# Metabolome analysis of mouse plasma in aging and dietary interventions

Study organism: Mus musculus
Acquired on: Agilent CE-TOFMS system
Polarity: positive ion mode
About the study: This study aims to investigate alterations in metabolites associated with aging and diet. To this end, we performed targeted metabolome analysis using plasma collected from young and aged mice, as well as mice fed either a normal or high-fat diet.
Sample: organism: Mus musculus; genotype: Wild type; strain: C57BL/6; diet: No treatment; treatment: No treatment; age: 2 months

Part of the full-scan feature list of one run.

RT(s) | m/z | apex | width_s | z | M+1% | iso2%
2010 | 68.068 | 2.6e3 | 3 | - | - | -
2011 | 66.521 | 4.9e3 | 4 | - | - | -
2012 | 107.069 | 3.4e3 | 6 | - | - | -
2012 | 87.077 | 2.4e3 | 4 | - | - | -
2012 | 67.456 | 2.4e3 | 5 | - | - | -
2014 | 66.404 | 5.9e3 | 6 | - | - | -
2015 | 129.029 | 7.0e3 | 7 | - | - | -
2016 | 429.320 | 2.5e3 | 76 | - | - | -
2016 | 197.229 | 2.4e3 | 14 | - | - | -
2017 | 66.992 | 3.2e3 | 7 | - | - | -
2017 | 67.247 | 2.9e3 | 9 | - | - | -
2018 | 68.020 | 4.1e3 | 26 | - | - | -
2018 | 67.441 | 2.4e3 | 3 | - | - | -
2019 | 116.996 | 5.5e3 | 5 | - | - | -
2020 | 66.230 | 8.4e3 | 3 | - | - | -
2022 | 107.069 | 3.8e3 | 7 | - | - | -
2023 | 129.033 | 7.5e3 | 8 | - | - | -
2023 | 64.017 | 3.1e3 | 62 | - | - | -
2023 | 67.233 | 2.9e3 | 5 | - | - | -
2023 | 197.224 | 2.5e3 | 7 | - | - | -
2023 | 67.437 | 2.3e3 | 5 | - | - | -
2024 | 153.036 | 7.0e3 | 5 | - | - | -
2024 | 135.024 | 3.0e3 | 4 | - | - | -
2025 | 297.239 | 3.1e3 | 14 | - | - | -
2025 | 267.228 | 2.5e3 | 46 | - | - | -
2025 | 97.203 | 2.4e3 | 4 | - | - | -
2026 | 66.258 | 7.8e3 | 5 | - | - | -
2026 | 66.437 | 5.7e3 | 5 | - | - | -
2026 | 116.986 | 4.8e3 | 8 | - | - | -
2026 | 117.006 | 2.8e3 | 3 | - | - | -
2026 | 129.029 | 7.4e3 | 3 | - | - | -
2026 | 66.842 | 3.5e3 | 7 | - | - | -
2026 | 107.073 | 3.4e3 | 3 | - | - | -
2028 | 457.345 | 2.7e3 | 5 | - | - | -
2030 | 107.069 | 3.8e3 | 5 | - | - | -
2030 | 134.035 | 2.2e3 | 7 | - | - | -
2030 | 67.304 | 2.6e3 | 7 | - | - | -
2030 | 203.079 | 2.5e3 | 24 | - | - | -
2031 | 68.997 | 5.3e3 | 25 | - | - | -
2031 | 197.224 | 2.3e3 | 4 | - | - | -
2032 | 457.353 | 2.9e3 | 58 | - | - | -
2032 | 68.072 | 2.8e3 | 17 | - | - | -
2034 | 116.996 | 5.2e3 | 5 | - | - | -
2035 | 68.019 | 4.2e3 | 19 | - | - | -
2035 | 162.991 | 4.2e3 | 7 | - | - | -
2035 | 66.851 | 3.5e3 | 8 | - | - | -
2035 | 67.162 | 3.4e3 | 5 | - | - | -
2035 | 84.077 | 2.3e3 | 37 | - | - | -
2036 | 116.986 | 4.4e3 | 9 | - | - | -
2036 | 297.239 | 3.0e3 | 11 | - | - | -
2036 | 117.009 | 2.9e3 | 9 | - | - | -
2036 | 101.009 | 2.2e3 | 8 | - | - | -
2038 | 66.738 | 4.1e3 | 9 | - | - | -
2038 | 197.229 | 2.6e3 | 8 | - | - | -
2038 | 64.905 | 2.2e3 | 7 | - | - | -
2038 | 267.234 | 2.3e3 | 8 | - | - | -
2039 | 129.029 | 7.6e3 | 5 | - | - | -
2039 | 421.354 | 2.5e3 | 131 | - | - | -
2040 | 66.578 | 5.2e3 | 6 | - | - | -
2042 | 67.219 | 2.9e3 | 7 | - | - | -
2042 | 64.933 | 2.2e3 | 5 | - | - | -
2043 | 84.073 | 2.3e3 | 4 | - | - | -
2044 | 165.063 | 7.0e3 | 139 | - | - | -
2044 | 97.172 | 5.4e3 | 45 | - | - | -
2044 | 66.286 | 7.0e3 | 4 | - | - | -
2044 | 197.224 | 2.2e3 | 7 | - | - | -
2045 | 116.986 | 5.4e3 | 12 | - | - | -
2045 | 107.069 | 3.9e3 | 23 | - | - | -
2045 | 67.162 | 3.5e3 | 3 | - | - | -
2046 | 64.980 | 2.7e3 | 12 | - | - | -
2047 | 66.399 | 5.7e3 | 5 | - | - | -
2047 | 197.229 | 2.4e3 | 15 | - | - | -
2048 | 66.029 | 8.5e3 | 7 | - | - | -
2048 | 66.921 | 3.4e3 | 5 | - | - | -
2048 | 66.978 | 3.1e3 | 5 | - | - | -
2048 | 66.230 | 8.3e3 | 11 | - | - | -
2048 | 129.029 | 7.8e3 | 21 | - | - | -
2049 | 65.996 | 8.9e3 | 7 | - | - | -
2049 | 297.239 | 2.9e3 | 5 | 1 | 31 | -
2050 | 66.437 | 5.6e3 | 7 | - | - | -
2050 | 68.022 | 4.0e3 | 5 | - | - | -
2050 | 369.295 | 4.5e3 | 5 | - | - | -
2050 | 67.200 | 3.3e3 | 5 | - | - | -
2051 | 165.063 | 6.5e3 | 37 | - | - | -
2051 | 135.028 | 3.3e3 | 23 | - | - | -
2052 | 153.031 | 7.5e3 | 60 | - | - | -
2052 | 162.991 | 4.3e3 | 27 | - | - | -
2052 | 385.298 | 2.3e3 | 7 | - | - | -
2052 | 66.277 | 7.4e3 | 7 | - | - | -
2052 | 182.033 | 3.5e3 | 76 | - | - | -
2052 | 165.015 | 2.8e3 | 190 | - | - | -
2052 | 84.961 | 2.8e3 | 67 | - | - | -
2053 | 67.569 | 2.2e3 | 5 | - | - | -
2054 | 66.465 | 5.5e3 | 5 | - | - | -
2054 | 64.947 | 2.4e3 | 3 | - | - | -
2054 | 203.078 | 2.3e3 | 4 | - | - | -
2055 | 66.926 | 3.2e3 | 8 | - | - | -
2056 | 66.907 | 3.5e3 | 5 | - | - | -
2056 | 297.246 | 2.6e3 | 17 | - | - | -
2056 | 66.568 | 4.9e3 | 11 | - | - | -
2057 | 67.167 | 3.6e3 | 5 | - | - | -
2057 | 67.366 | 2.5e3 | 4 | - | - | -
2058 | 51.106 | 2.4e3 | 67 | - | - | -
2059 | 66.024 | 9.1e3 | 5 | - | - | -
2060 | 93.050 | 3.6e3 | 5 | - | - | -
2060 | 197.224 | 2.5e3 | 12 | - | - | -
2060 | 203.073 | 2.3e3 | 5 | - | - | -
2060 | 66.959 | 3.1e3 | 5 | - | - | -
2060 | 60.081 | 2.2e3 | 178 | - | - | -
2061 | 66.253 | 8.1e3 | 8 | - | - | -
2062 | 65.991 | 9.0e3 | 5 | - | - | -
2062 | 66.653 | 4.2e3 | 6 | - | - | -
2062 | 67.314 | 2.7e3 | 7 | - | - | -
2064 | 116.986 | 4.9e3 | 7 | - | - | -
2064 | 66.988 | 3.3e3 | 6 | - | - | -
2066 | 65.996 | 8.7e3 | 5 | - | - | -
2066 | 457.347 | 2.7e3 | 6 | - | - | -
2066 | 66.409 | 5.8e3 | 4 | - | - | -
2066 | 267.229 | 2.5e3 | 33 | - | - | -
2067 | 68.997 | 5.6e3 | 31 | - | - | -
2068 | 153.036 | 6.7e3 | 7 | - | - | -
2068 | 68.021 | 4.3e3 | 23 | - | - | -
2068 | 457.353 | 2.8e3 | 27 | - | - | -
2070 | 135.024 | 3.4e3 | 15 | - | - | -
2070 | 67.026 | 3.2e3 | 7 | - | - | -
2071 | 203.079 | 2.2e3 | 5 | - | - | -
2072 | 129.033 | 6.6e3 | 9 | - | - | -
2072 | 67.328 | 2.5e3 | 7 | - | - | -
2072 | 66.465 | 5.2e3 | 7 | - | - | -
2072 | 69.000 | 5.1e3 | 9 | - | - | -
2073 | 129.029 | 7.6e3 | 13 | - | - | -
2073 | 385.291 | 2.7e3 | 55 | - | - | -
2074 | 203.073 | 2.3e3 | 16 | - | - | -
2076 | 116.991 | 5.7e3 | 9 | - | - | -
2076 | 66.907 | 3.4e3 | 5 | - | - | -
2076 | 162.996 | 3.8e3 | 5 | - | - | -
2076 | 297.239 | 3.2e3 | 47 | - | - | -
2078 | 369.302 | 4.9e3 | 25 | - | - | -
2080 | 197.229 | 2.2e3 | 14 | - | - | -
2082 | 377.323 | 3.1e3 | 5 | - | - | -
2082 | 97.203 | 2.5e3 | 6 | - | - | -
2083 | 425.220 | 6.1e3 | 5 | - | - | -
2083 | 68.018 | 3.9e3 | 13 | - | - | -
2083 | 297.246 | 3.0e3 | 5 | - | - | -
2084 | 66.587 | 4.8e3 | 9 | - | - | -
2084 | 83.149 | 2.9e3 | 70 | - | - | -
2084 | 64.016 | 2.4e3 | 7 | - | - | -
2084 | 195.033 | 2.3e3 | 4 | - | - | -
2085 | 162.996 | 3.3e3 | 5 | - | - | -
2086 | 144.057 | 2.3e3 | 15 | - | - | -
2087 | 195.134 | 6.1e3 | 21 | - | - | -
2088 | 161.049 | 3.0e3 | 13 | - | - | -
2088 | 163.001 | 2.7e3 | 4 | - | - | -
2088 | 66.663 | 4.3e3 | 7 | - | - | -
2088 | 122.071 | 2.6e3 | 9 | - | - | -
2088 | 67.375 | 2.5e3 | 4 | - | - | -
2089 | 179.036 | 2.5e3 | 8 | - | - | -
2091 | 195.033 | 2.3e3 | 7 | - | - | -
2091 | 63.046 | 2.3e3 | 23 | - | - | -
2092 | 177.018 | 2.9e3 | 15 | - | - | -
2092 | 64.976 | 2.6e3 | 5 | - | - | -
2092 | 68.076 | 2.5e3 | 5 | - | - | -
2092 | 161.054 | 3.1e3 | 13 | - | - | -
2094 | 66.644 | 4.2e3 | 5 | - | - | -
2094 | 84.077 | 2.2e3 | 54 | - | - | -
2096 | 67.550 | 2.2e3 | 8 | - | - | -
2096 | 66.296 | 7.0e3 | 9 | - | - | -
2098 | 203.079 | 2.4e3 | 15 | - | - | -
2098 | 195.025 | 2.2e3 | 4 | - | - | -
2099 | 122.059 | 2.3e3 | 10 | - | - | -
2100 | 161.054 | 3.0e3 | 8 | - | - | -
2100 | 51.106 | 2.3e3 | 27 | - | - | -
2100 | 165.059 | 5.7e3 | 8 | - | - | -
2100 | 67.026 | 3.1e3 | 3 | - | - | -
2101 | 107.073 | 3.5e3 | 25 | - | - | -
2102 | 66.578 | 4.9e3 | 6 | - | - | -
2102 | 93.054 | 3.9e3 | 38 | - | - | -
2102 | 129.029 | 6.3e3 | 11 | - | - | -
2102 | 137.032 | 2.2e3 | 32 | - | - | -
2103 | 84.961 | 2.8e3 | 29 | - | - | -
2104 | 153.031 | 7.2e3 | 11 | - | - | -
2104 | 179.029 | 3.1e3 | 65 | - | - | -
2104 | 87.081 | 2.9e3 | 87 | - | - | -
2104 | 66.230 | 8.4e3 | 5 | - | - | -
2104 | 66.277 | 7.5e3 | 6 | - | - | -
2106 | 129.033 | 6.8e3 | 9 | - | - | -
2106 | 116.996 | 4.9e3 | 7 | - | - | -
2106 | 297.246 | 2.4e3 | 5 | - | - | -
2107 | 67.579 | 2.4e3 | 7 | - | - | -
2108 | 67.309 | 2.6e3 | 4 | - | - | -
2108 | 107.069 | 3.9e3 | 7 | - | - | -
2109 | 66.446 | 5.7e3 | 4 | - | - | -
2110 | 97.216 | 2.5e3 | 9 | - | - | -
2110 | 64.905 | 2.4e3 | 4 | - | - | -
2111 | 66.564 | 4.8e3 | 8 | - | - | -
2111 | 297.239 | 2.8e3 | 16 | - | - | -
2111 | 197.229 | 2.3e3 | 39 | - | - | -
2112 | 64.017 | 3.2e3 | 29 | - | - | -
2112 | 97.212 | 2.6e3 | 5 | - | - | -
2112 | 66.568 | 4.8e3 | 5 | - | - | -
